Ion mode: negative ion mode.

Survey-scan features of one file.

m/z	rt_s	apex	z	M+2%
151.921	1162	6.1e0	-	-
689.626	1162	2.0e0	-	-
161.896	1163	9.1e0	-	-
173.876	1163	1.5e1	-	-
263.869	1163	1.2e1	-	-
160.889	1163	1.0e1	-	-
424.811	1163	4.1e0	-	-
174.887	1164	1.0e1	-	-
144.895	1164	5.1e0	-	-
338.860	1164	2.0e0	-	-
197.903	1165	2.0e0	-	-
580.733	1165	2.0e0	-	-
289.801	1165	4.1e0	-	-
162.896	1166	1.4e1	-	-
156.894	1167	1.0e1	-	-
162.930	1167	5.1e0	-	-
129.882	1167	5.1e0	-	-
188.890	1167	4.3e0	-	-
455.801	1167	4.1e0	-	-
